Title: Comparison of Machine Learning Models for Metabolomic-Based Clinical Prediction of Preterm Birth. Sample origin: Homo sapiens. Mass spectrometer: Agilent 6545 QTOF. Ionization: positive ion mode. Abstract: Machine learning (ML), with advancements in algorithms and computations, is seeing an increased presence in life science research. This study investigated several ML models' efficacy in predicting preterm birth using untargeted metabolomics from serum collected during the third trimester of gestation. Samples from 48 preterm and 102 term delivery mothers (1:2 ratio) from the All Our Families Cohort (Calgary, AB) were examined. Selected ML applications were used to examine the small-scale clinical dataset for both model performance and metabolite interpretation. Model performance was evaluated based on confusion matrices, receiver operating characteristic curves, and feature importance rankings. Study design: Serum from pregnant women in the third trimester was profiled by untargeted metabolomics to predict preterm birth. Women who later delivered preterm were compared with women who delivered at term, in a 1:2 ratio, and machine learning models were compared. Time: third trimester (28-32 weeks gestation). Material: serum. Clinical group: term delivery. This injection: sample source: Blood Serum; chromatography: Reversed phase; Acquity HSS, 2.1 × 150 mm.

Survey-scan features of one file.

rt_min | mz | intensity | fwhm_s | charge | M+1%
9.77 | 387.270 | 8.7e3 | 4 | 1 | 19
9.78 | 343.244 | 1.1e4 | 4 | 1 | 14
9.78 | 241.177 | 3.5e4 | 4 | 1 | 8
9.79 | 533.364 | 7.0e3 | 9 | 1 | 35
9.81 | 411.270 | 1.4e4 | 3 | 1 | 18
9.81 | 511.250 | 1.6e4 | 5 | 1 | 20
9.83 | 279.194 | 7.5e3 | 4 | 1 | 17
9.88 | 496.339 | 1.3e5 | 4 | 1 | 20
9.88 | 518.321 | 7.7e4 | 3 | 1 | 20
9.88 | 267.646 | 1.3e4 | 4 | 2 | 25
9.91 | 339.213 | 1.0e4 | 3 | 1 | 14
9.92 | 512.323 | 7.4e3 | 13 | 2 | 50
9.95 | 723.485 | 8.0e3 | 10 | 1 | 32
9.97 | 276.159 | 2.2e4 | 3 | 1 | 12
9.98 | 291.195 | 6.5e4 | 3 | 1 | 14
9.98 | 325.200 | 3.5e4 | 3 | 1 | 13
9.98 | 347.182 | 7.5e4 | 4 | 1 | 13
10.00 | 487.832 | 7.3e3 | 10 | 2 | 54
10.03 | 454.292 | 3.4e4 | 3 | 1 | 16
10.03 | 490.310 | 8.3e3 | 10 | 1 | 17
10.05 | 679.459 | 7.4e3 | 10 | 1 | 31
10.06 | 468.297 | 7.6e3 | 14 | 2 | 43
10.06 | 539.318 | 1.2e4 | 5 | - | -
10.08 | 586.307 | 8.0e3 | 7 | - | -
10.09 | 765.987 | 1.1e4 | 4 | 2 | 83
10.10 | 496.340 | 8.4e5 | 5 | 1 | 26
10.10 | 518.322 | 5.7e5 | 6 | 1 | 25
10.10 | 267.647 | 5.0e4 | 6 | 2 | 22
10.10 | 991.672 | 5.0e4 | 3 | 1 | 44
10.10 | 515.312 | 2.0e4 | 4 | 2 | 48
10.13 | 546.355 | 7.6e4 | 4 | 1 | 23
10.14 | 568.337 | 6.0e4 | 4 | 1 | 21
10.14 | 104.106 | 8.4e3 | 7 | - | -
10.17 | 289.153 | 1.9e4 | 4 | 1 | 9
10.21 | 446.284 | 8.1e3 | 11 | - | -
10.22 | 522.354 | 2.2e4 | 4 | 1 | 21
10.22 | 544.336 | 9.9e3 | 4 | 1 | 23
10.22 | 365.192 | 7.0e3 | 5 | 1 | 17
10.31 | 538.866 | 8.0e3 | 11 | 2 | 52
10.33 | 541.343 | 8.1e3 | 13 | 2 | 50
10.34 | 480.307 | 1.1e4 | 3 | 1 | 20
10.38 | 309.205 | 2.6e4 | 3 | 1 | 14
10.41 | 553.334 | 2.6e5 | 3 | 1 | 28
10.41 | 548.378 | 2.9e4 | 3 | 1 | 21
10.41 | 531.351 | 1.2e4 | 3 | 1 | 23
10.42 | 522.355 | 2.5e5 | 4 | 1 | 24
10.42 | 544.337 | 1.8e5 | 3 | 1 | 23
10.43 | 280.654 | 1.7e4 | 5 | 2 | 28
10.43 | 489.338 | 7.4e3 | 4 | 1 | 21
10.44 | 269.208 | 3.8e4 | 4 | 1 | 9
10.44 | 445.312 | 1.5e4 | 4 | 1 | 15
10.46 | 313.234 | 3.5e4 | 4 | 1 | 12
10.46 | 401.286 | 2.7e4 | 4 | 1 | 16
10.46 | 519.331 | 7.3e3 | 14 | 2 | 54
10.46 | 357.260 | 3.3e4 | 4 | 1 | 14
10.50 | 476.320 | 1.8e4 | 3 | 1 | 20
10.50 | 299.161 | 1.8e5 | 4 | 1 | 12
10.50 | 481.277 | 1.4e5 | 3 | 1 | 19
10.50 | 294.206 | 8.0e4 | 3 | 1 | 13
10.50 | 221.117 | 4.8e4 | 3 | 1 | 9
10.50 | 322.237 | 2.9e4 | 5 | 1 | 15
10.50 | 161.096 | 1.1e4 | 4 | 1 | 11
10.52 | 494.840 | 7.3e3 | 13 | 2 | 52
10.55 | 497.318 | 8.3e3 | 12 | 1 | 17
10.63 | 361.234 | 9.5e3 | 3 | 1 | 16
10.63 | 475.305 | 7.8e3 | 12 | 2 | 51
10.66 | 421.232 | 6.3e4 | 3 | 1 | 13
10.66 | 399.250 | 3.2e4 | 3 | 1 | 13
10.66 | 277.179 | 1.1e4 | 3 | 1 | 15
10.84 | 548.352 | 7.1e3 | 13 | - | -
10.89 | 291.229 | 1.7e4 | 4 | 1 | 13
10.92 | 495.292 | 9.0e3 | 3 | 1 | 22
10.93 | 465.244 | 8.6e3 | 4 | 1 | 20
10.94 | 301.141 | 2.5e5 | 5 | 1 | 13
10.95 | 149.023 | 2.1e4 | 4 | 1 | 6
10.95 | 279.158 | 1.8e4 | 4 | 1 | 13
10.95 | 579.291 | 1.1e4 | 4 | 1 | 27
11.02 | 331.187 | 1.0e4 | 4 | 1 | 14
11.13 | 327.249 | 7.5e3 | 4 | 1 | 14
11.45 | 479.260 | 8.3e3 | 4 | 1 | 21
11.73 | 493.276 | 9.2e3 | 4 | 1 | 21
11.79 | 309.202 | 9.1e3 | 4 | 1 | 15
12.04 | 437.287 | 8.7e4 | 3 | 1 | 17
12.04 | 459.268 | 1.6e4 | 3 | 1 | 22
12.05 | 367.187 | 1.2e4 | 4 | 1 | 15
12.10 | 507.292 | 1.5e4 | 5 | 1 | 24
12.18 | 494.564 | 1.1e4 | 6 | 1 | 28
12.18 | 144.982 | 1.9e4 | 118 | - | -
12.18 | 146.980 | 7.2e3 | 143 | - | -
12.21 | 385.166 | 7.7e3 | 3 | 1 | 18
12.26 | 352.177 | 7.8e3 | 4 | 1 | 16
12.32 | 90.507 | 1.1e4 | 140 | - | -
12.37 | 361.166 | 3.0e4 | 4 | 1 | 17
12.43 | 184.985 | 1.8e4 | 13 | 1 | 5
12.44 | 98.961 | 8.7e3 | 15 | - | -
12.45 | 143.959 | 7.8e3 | 14 | 1 | 5
12.46 | 522.596 | 2.9e4 | 8 | 1 | 28
12.48 | 337.166 | 3.5e4 | 6 | 1 | 14
12.60 | 184.985 | 1.6e4 | 24 | 1 | 5
12.61 | 143.959 | 7.1e3 | 24 | - | -
12.74 | 363.182 | 7.0e3 | 3 | 1 | 17
12.77 | 550.628 | 3.8e4 | 14 | - | -
12.79 | 551.631 | 1.3e4 | 14 | - | -
12.93 | 610.183 | 7.6e3 | 8 | 1 | 50
12.97 | 561.412 | 3.2e4 | 3 | 1 | 26
12.97 | 491.369 | 1.2e4 | 3 | 1 | 22
12.97 | 583.393 | 8.2e3 | 3 | 1 | 26
12.99 | 563.428 | 9.5e4 | 3 | 1 | 25
12.99 | 585.409 | 2.3e4 | 3 | 1 | 26
13.05 | 395.219 | 9.2e3 | 9 | 1 | 18
13.09 | 184.985 | 9.5e3 | 3 | - | -
13.13 | 491.369 | 1.2e4 | 4 | - | -
13.14 | 563.427 | 3.9e4 | 3 | 1 | 24
13.14 | 585.409 | 1.4e4 | 3 | 1 | 25
13.18 | 380.208 | 1.2e4 | 7 | 1 | 16
13.45 | 610.184 | 7.4e4 | 41 | - | -
13.56 | 638.214 | 1.3e4 | 40 | - | -
13.58 | 613.181 | 7.8e3 | 40 | - | -
13.59 | 611.184 | 3.8e4 | 40 | - | -
13.60 | 612.182 | 2.5e4 | 40 | - | -
13.85 | 146.980 | 8.5e3 | 99 | - | -
14.11 | 423.250 | 1.5e4 | 4 | 1 | 17
14.47 | 144.982 | 2.2e4 | 99 | - | -
14.72 | 99.969 | 1.4e4 | 26 | - | -
14.72 | 140.995 | 8.5e3 | 43 | - | -
14.74 | 201.975 | 7.7e3 | 13 | 1 | 5
14.75 | 98.961 | 3.2e4 | 18 | - | -
14.75 | 143.959 | 3.1e4 | 25 | 1 | 3
14.75 | 186.981 | 2.0e4 | 19 | 1 | 8
14.75 | 91.504 | 1.0e4 | 12 | - | -
14.75 | 184.985 | 6.7e4 | 30 | - | -
14.75 | 90.507 | 2.8e4 | 12 | - | -
14.75 | 243.884 | 1.0e4 | 16 | - | -
14.75 | 139.988 | 8.8e3 | 20 | - | -
14.76 | 69.994 | 1.6e4 | 11 | - | -
14.76 | 100.956 | 9.4e3 | 19 | - | -
15.05 | 184.985 | 1.3e4 | 1 | - | -
15.39 | 121.051 | 1.1e5 | 25 | - | -
17.22 | 121.051 | 1.1e5 | 57 | - | -
